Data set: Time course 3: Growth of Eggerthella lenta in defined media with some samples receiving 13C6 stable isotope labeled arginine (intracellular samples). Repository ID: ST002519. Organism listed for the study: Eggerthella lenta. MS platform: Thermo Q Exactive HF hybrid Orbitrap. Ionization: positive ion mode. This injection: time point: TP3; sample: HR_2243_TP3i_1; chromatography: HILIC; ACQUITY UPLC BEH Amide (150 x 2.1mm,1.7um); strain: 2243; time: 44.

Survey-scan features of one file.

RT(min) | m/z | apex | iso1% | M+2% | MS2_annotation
1.04 | 100.1121 | 4.6e6 | - | - |
1.04 | 117.1387 | 2.6e6 | - | - |
1.04 | 199.9756 | 1.4e6 | - | - |
1.04 | 70.0652 | 1.0e6 | - | - |
1.05 | 141.9587 | 7.1e7 | 3 | - |
1.05 | 526.4321 | 4.8e6 | 30 | - |
1.05 | 121.9663 | 3.7e6 | - | - |
1.05 | 336.3264 | 1.9e6 | 23 | - |
1.05 | 468.3900 | 9.6e5 | - | - |
1.05 | 482.4057 | 9.5e5 | 23 | - |
1.05 | 98.9614 | 8.2e5 | - | - |
1.05 | 252.2172 | 7.6e5 | - | - |
1.06 | 144.9823 | 5.5e7 | 4 | 45 |
1.06 | 158.0272 | 1.1e7 | - | - |
1.06 | 103.9557 | 9.2e6 | - | - |
1.06 | 570.4582 | 4.5e6 | 29 | - |
1.06 | 105.9539 | 4.1e6 | - | - |
1.06 | 512.4162 | 2.5e6 | - | - |
1.06 | 488.3012 | 1.8e6 | - | - |
1.06 | 123.9645 | 1.6e6 | - | - |
1.06 | 584.4737 | 1.5e6 | - | - |
1.06 | 150.0915 | 1.4e6 | - | - |
1.06 | 131.9619 | 1.1e6 | - | - |
1.07 | 460.2699 | 6.2e7 | 28 | 5 |
1.07 | 432.2386 | 3.8e7 | 26 | 4 |
1.07 | 228.1961 | 2.5e7 | 13 | - |
1.07 | 415.2119 | 1.5e7 | 25 | 4 |
1.07 | 273.2539 | 6.6e6 | 15 | - |
1.07 | 556.4426 | 3.2e6 | 30 | - |
1.07 | 119.0857 | 1.9e6 | - | - |
1.07 | 628.5001 | 1.7e6 | - | - |
1.07 | 500.3797 | 1.1e6 | - | - |
1.07 | 240.1962 | 8.4e5 | - | - |
1.08 | 279.0937 | 9.2e6 | 19 | - |
1.08 | 404.2072 | 4.4e6 | 22 | - |
1.08 | 614.4845 | 4.1e6 | 35 | - |
1.08 | 600.4688 | 2.3e6 | - | - |
1.08 | 387.1806 | 2.2e6 | - | - |
1.08 | 442.3379 | 1.3e6 | - | - |
1.09 | 214.1802 | 3.7e6 | 13 | - |
1.09 | 658.5107 | 2.6e6 | 32 | - |
1.09 | 259.2383 | 9.1e5 | - | - |
1.10 | 219.1875 | 1.8e7 | 13 | - |
1.10 | 702.5370 | 2.1e6 | - | - |
1.10 | 644.4951 | 2.1e6 | - | - |
1.10 | 384.2959 | 2.0e6 | - | - |
1.10 | 688.5212 | 1.4e6 | - | - |
1.10 | 152.1072 | 1.0e6 | - | - |
1.10 | 678.4733 | 1.0e6 | 69 | - |
1.11 | 309.2275 | 2.4e6 | - | - |
1.11 | 200.1646 | 1.4e6 | - | - |
1.11 | 326.2540 | 1.3e6 | - | - |
1.11 | 700.4852 | 9.5e5 | 115 | - |
1.11 | 426.3246 | 8.7e5 | - | - |
1.11 | 746.5628 | 8.4e5 | - | - |
1.11 | 372.3476 | 7.8e5 | - | - |
1.11 | 298.3471 | 3.0e7 | 21 | - | C20H44N+
1.11 | 256.3002 | 2.2e7 | 18 | - |
1.11 | 304.3002 | 1.7e7 | 21 | - |
1.11 | 270.3158 | 1.6e7 | 18 | - |
1.11 | 194.1178 | 1.5e7 | 10 | - |
1.11 | 332.3315 | 1.4e7 | 24 | - |
1.11 | 251.1856 | 1.2e7 | 13 | - |
1.11 | 341.2803 | 1.1e7 | 20 | - | CUDA (internal standard), C19H36N2O3 [M+H]+
1.11 | 118.0652 | 1.0e7 | 9 | 3 |
1.11 | 326.3785 | 9.2e6 | 24 | - |
1.11 | 172.1334 | 7.3e6 | 9 | - |
1.11 | 216.1959 | 5.4e6 | - | - |
1.11 | 193.1436 | 3.0e6 | - | - |
1.11 | 388.3426 | 2.8e6 | - | - |
1.11 | 360.3627 | 2.4e6 | - | - |
1.11 | 788.5377 | 1.9e6 | 75 | - |
1.11 | 766.5247 | 1.8e6 | 94 | - |
1.11 | 284.3315 | 1.8e6 | - | - |
1.11 | 744.5115 | 1.7e6 | 70 | - |
1.11 | 186.1491 | 1.6e6 | - | - |
1.11 | 386.3267 | 1.6e6 | - | - |
1.11 | 780.5401 | 1.5e6 | 65 | - |
1.11 | 722.4987 | 1.5e6 | 73 | - |
1.11 | 109.1013 | 1.5e6 | - | - |
1.11 | 102.0914 | 1.4e6 | - | - |
1.11 | 437.3743 | 1.4e6 | 24 | - |
1.11 | 448.3379 | 1.3e6 | 39 | - |
1.11 | 155.1068 | 1.3e6 | - | - |
1.11 | 381.3115 | 1.3e6 | - | - |
1.11 | 758.5275 | 1.2e6 | 64 | - |
1.11 | 802.5541 | 1.2e6 | 73 | - |
1.11 | 810.5507 | 1.2e6 | 109 | - |
1.11 | 217.1912 | 1.1e6 | - | - |
1.11 | 307.2482 | 1.1e6 | - | - |
1.11 | 352.3213 | 1.0e6 | - | - |
1.11 | 824.5665 | 1.0e6 | 98 | - |
1.11 | 296.2435 | 9.2e5 | - | - |
1.11 | 832.5642 | 8.9e5 | 96 | - |
1.11 | 123.0806 | 8.8e5 | - | - |
1.11 | 272.2222 | 8.8e5 | - | - |
1.11 | 242.2846 | 8.7e5 | - | - |
1.11 | 238.2018 | 8.3e5 | - | - |
1.11 | 95.0856 | 8.3e5 | - | - |
1.11 | 135.1017 | 8.0e5 | - | - |
1.11 | 416.3741 | 7.8e5 | - | - |
1.11 | 97.0649 | 7.8e5 | - | - |
1.12 | 182.9854 | 5.9e7 | 5 | - |
1.12 | 158.0272 | 1.6e7 | - | - |
1.12 | 97.9689 | 1.6e7 | 2 | - |
1.12 | 244.1910 | 1.4e7 | 13 | - | C13H26NO3+
1.12 | 198.1855 | 1.3e7 | - | - | C12H24NO+
1.12 | 226.1804 | 9.2e6 | 13 | - |
1.12 | 235.1907 | 6.8e6 | 12 | - |
1.12 | 113.9638 | 6.7e6 | 3 | - |
1.12 | 98.5121 | 6.3e6 | - | - |
1.12 | 139.9635 | 4.5e6 | - | - |
1.12 | 180.9900 | 3.6e6 | 6 | 11 |
1.12 | 110.0201 | 2.9e6 | - | - |
1.12 | 100.0758 | 2.8e6 | - | - |
1.12 | 140.9619 | 2.4e6 | 17 | 58 |
1.12 | 403.1353 | 1.6e6 | - | - |
1.12 | 163.1331 | 1.5e6 | - | - |
1.12 | 89.5068 | 1.3e6 | - | - |
1.12 | 289.2488 | 1.3e6 | - | - |
1.12 | 72.9372 | 1.2e6 | - | - |
1.12 | 230.2479 | 1.2e6 | - | - |
1.12 | 95.9735 | 9.8e5 | - | - |
1.12 | 355.0413 | 8.6e5 | 18 | - |
1.12 | 209.1382 | 8.6e5 | - | - |
1.12 | 124.0871 | 7.7e5 | - | - |
1.13 | 214.0897 | 3.5e8 | 11 | 5 |
1.13 | 231.1165 | 2.2e7 | 10 | 4 |
1.13 | 212.0744 | 2.3e6 | 11 | 46 |
1.13 | 302.2692 | 2.3e6 | - | - |
1.13 | 166.0865 | 1.3e6 | - | - | Phenylalanine, C9H11NO2 [M+H]+
1.13 | 230.1755 | 1.2e6 | - | - |
1.13 | 212.1649 | 1.0e6 | - | - |
1.13 | 221.1746 | 9.9e5 | - | - |
1.15 | 88.0758 | 1.7e7 | 4 | - |
1.17 | 100.0758 | 3.8e6 | - | - |
1.17 | 396.9031 | 8.1e5 | - | - |
1.17 | 214.0704 | 8.0e5 | - | - |
1.19 | 250.9730 | 9.7e5 | - | - |
1.20 | 328.9158 | 7.3e6 | 10 | 12 |
1.20 | 138.9955 | 5.6e6 | - | - |
1.20 | 143.9593 | 2.3e6 | 3 | 42 |
1.20 | 118.0864 | 1.7e6 | - | - |
1.20 | 108.0809 | 1.3e6 | - | - | C7H10N+
1.20 | 433.8195 | 1.3e6 | 18 | 14 |
1.20 | 116.0708 | 1.0e6 | - | - |
1.20 | 286.8919 | 8.6e5 | - | - |
1.21 | 287.8891 | 1.6e7 | 7 | 8 |
1.21 | 97.9689 | 1.4e7 | - | - |
1.21 | 159.9694 | 7.3e6 | 3 | - |
1.21 | 184.9858 | 6.8e6 | - | - |
1.21 | 113.9639 | 6.1e6 | 2 | - |
1.21 | 132.1021 | 4.0e6 | - | - |
1.21 | 305.8997 | 2.5e6 | 7 | 11 |
1.21 | 285.8938 | 2.0e6 | - | - |
1.21 | 140.9960 | 1.4e6 | - | - |
1.21 | 199.9755 | 1.2e6 | - | - |
1.21 | 326.9204 | 8.2e5 | - | - |
1.21 | 318.7925 | 8.0e5 | 9 | - |
1.22 | 186.9812 | 2.7e6 | 5 | - |
1.23 | 98.5121 | 4.2e6 | - | - |
1.23 | 273.0325 | 2.8e6 | 16 | - |
1.23 | 377.9362 | 1.7e6 | - | - |
1.23 | 232.0058 | 8.3e5 | - | - |
1.24 | 154.1229 | 2.0e6 | 13 | - |
1.24 | 359.8190 | 1.1e6 | - | - |
1.25 | 100.0758 | 3.0e6 | - | - |
1.25 | 139.9881 | 2.5e6 | 4 | 36 |
1.25 | 110.0202 | 2.0e6 | - | - |
1.25 | 181.9885 | 1.2e6 | - | - |
1.25 | 255.0430 | 1.0e6 | - | - |
1.25 | 227.1756 | 8.7e5 | 17 | - |
1.25 | 363.9206 | 8.5e5 | - | - |
1.26 | 115.0948 | 5.2e6 | - | - |
1.26 | 259.0168 | 2.4e6 | - | - |
1.26 | 217.9902 | 1.7e6 | - | - |
1.26 | 215.9779 | 1.5e6 | - | - |
1.27 | 312.0433 | 1.3e6 | - | - |
1.31 | 98.5121 | 1.8e6 | - | - |
1.32 | 103.9557 | 2.8e6 | - | - |
1.33 | 158.0273 | 8.3e6 | - | - |
1.33 | 118.0653 | 5.3e6 | 1 | - |
1.33 | 250.9729 | 2.3e6 | 5 | 10 |
1.33 | 396.9032 | 1.1e6 | 11 | 10 |
1.34 | 114.0915 | 8.1e7 | 0 | - | C6H12NO+
1.34 | 244.1912 | 1.7e7 | 14 | 1 | C13H26NO3+
1.34 | 226.1805 | 1.1e7 | 14 | - |
1.34 | 289.2490 | 9.2e5 | - | - |
1.37 | 114.0915 | 1.0e8 | 0 | - | C6H12NO+
1.37 | 141.9588 | 4.6e7 | - | - |
1.37 | 144.9823 | 2.5e7 | - | - |
1.37 | 146.9805 | 1.1e7 | - | - |
1.37 | 97.9689 | 1.0e7 | - | - |
1.37 | 115.0948 | 6.4e6 | 3 | - |
1.37 | 118.0653 | 5.7e6 | - | - |
1.37 | 227.1757 | 9.3e5 | - | - |
1.38 | 182.1179 | 6.5e6 | 10 | - |
1.38 | 223.1444 | 4.2e6 | 14 | - |
1.38 | 230.1754 | 2.2e6 | 10 | - |
1.38 | 212.1649 | 1.9e6 | 14 | - |
